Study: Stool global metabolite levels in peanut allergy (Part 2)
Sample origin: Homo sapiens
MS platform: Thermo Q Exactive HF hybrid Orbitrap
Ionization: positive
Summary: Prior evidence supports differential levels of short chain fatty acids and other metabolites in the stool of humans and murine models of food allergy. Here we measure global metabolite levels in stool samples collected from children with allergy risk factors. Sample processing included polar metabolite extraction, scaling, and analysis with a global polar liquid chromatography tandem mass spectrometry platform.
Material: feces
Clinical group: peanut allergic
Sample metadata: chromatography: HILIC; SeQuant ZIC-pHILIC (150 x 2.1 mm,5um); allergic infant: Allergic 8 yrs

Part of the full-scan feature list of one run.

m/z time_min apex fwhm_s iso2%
261.1430 10.07 1.9e5 11 -
262.1297 10.07 1.9e5 18 -
232.1183 10.07 1.6e5 14 -
208.1174 10.07 1.5e5 4 -
437.2131 10.07 1.5e5 15 -
197.0903 10.07 1.4e5 8 -
89.0351 10.07 1.4e5 8 -
197.0893 10.07 1.4e5 11 -
188.0347 10.07 1.3e5 8 -
160.1019 10.07 1.3e5 16 -
452.1766 10.07 1.2e5 12 -
301.1498 10.07 1.2e5 17 -
274.1290 10.07 1.1e5 11 -
218.1386 10.07 1.1e5 4 -
146.0919 10.07 1.1e5 17 -
224.0908 10.07 9.9e4 25 -
107.8816 10.07 9.9e4 17 -
263.1237 10.07 9.9e4 10 -
248.1230 10.10 2.9e5 18 -
198.0764 10.10 2.9e5 15 -
346.2066 10.10 2.5e5 14 -
492.1664 10.10 2.5e5 21 -
294.1166 10.10 2.2e5 24 -
361.1738 10.10 1.9e5 10 -
176.6029 10.10 1.6e5 10 -
410.1635 10.10 1.6e5 19 -
147.0848 10.10 1.4e5 9 -
274.1883 10.10 1.4e5 13 -
282.1175 10.10 1.2e5 10 -
274.1858 10.10 1.0e5 20 -
244.1170 10.12 3.9e5 16 -
382.1688 10.12 3.5e5 20 -
248.1249 10.12 3.3e5 14 -
292.1375 10.12 2.8e5 21 -
163.1329 10.12 2.7e5 42 -
270.1192 10.12 2.6e5 66 -
204.0987 10.12 2.6e5 11 -
319.1500 10.12 1.8e5 14 -
306.1200 10.12 1.7e5 14 -
261.1458 10.12 1.6e5 14 -
182.0819 10.12 1.5e5 10 -
158.0818 10.12 1.4e5 14 -
343.1412 10.12 1.3e5 24 -
396.1843 10.12 1.1e5 23 -
325.1739 10.12 1.1e5 18 -
180.1594 10.12 1.0e5 9 -
156.0657 10.12 9.5e4 12 -
244.1188 10.14 3.8e5 16 -
214.0912 10.14 2.5e5 39 -
234.1346 10.14 1.6e5 31 -
203.0533 10.14 1.3e5 20 -
160.1096 10.14 1.3e5 12 -
135.0557 10.14 1.1e5 10 -
224.0927 10.14 9.6e4 17 -
180.0444 10.14 9.3e4 16 -
130.0867 10.16 4.4e5 26 -
292.1402 10.16 2.6e5 17 -
158.0929 10.16 1.8e5 14 -
247.1108 10.16 1.8e5 18 -
287.1303 10.16 1.2e5 10 -
263.1246 10.16 9.9e4 7 -
194.1027 10.19 4.5e5 17 -
290.1220 10.19 4.4e5 27 -
258.0984 10.19 1.9e5 36 -
112.0398 10.19 1.5e5 9 -
143.0821 10.19 1.3e5 10 -
298.1272 10.19 1.1e5 17 -
396.1883 10.19 1.1e5 23 -
261.1093 10.19 9.6e4 18 -
332.1911 10.21 3.6e5 17 -
332.1940 10.21 3.4e5 17 -
270.1073 10.21 1.6e5 17 -
492.1727 10.21 1.2e5 12 -
319.1524 10.21 1.1e5 13 -
270.1095 10.24 1.8e5 16 -
232.0813 10.24 1.1e5 21 -
130.0503 10.26 4.9e5 11 -
231.1460 10.26 3.7e5 7 -
226.0695 10.26 2.7e5 13 -
302.0852 10.26 1.4e5 16 -
248.1131 10.28 4.7e5 13 -
213.0988 10.28 4.7e5 38 -
258.2166 10.28 3.5e5 26 -
267.1350 10.28 2.5e5 22 -
274.0907 10.28 2.4e5 15 -
281.1507 10.28 1.8e5 16 -
199.1083 10.28 1.5e5 23 -
288.1649 10.28 1.1e5 18 -
200.1028 10.28 1.1e5 19 -
274.0932 10.30 2.5e5 14 -
337.1355 10.30 2.4e5 19 -
145.0977 10.30 2.1e5 15 -
337.1384 10.30 2.1e5 16 -
214.0914 10.30 2.0e5 39 -
302.0883 10.30 1.8e5 11 -
338.1461 10.30 1.4e5 21 -
186.0765 10.30 1.2e5 16 -
302.1330 10.30 1.0e5 36 -
288.1681 10.30 9.3e4 19 -
147.0766 10.32 3.1e5 30 -
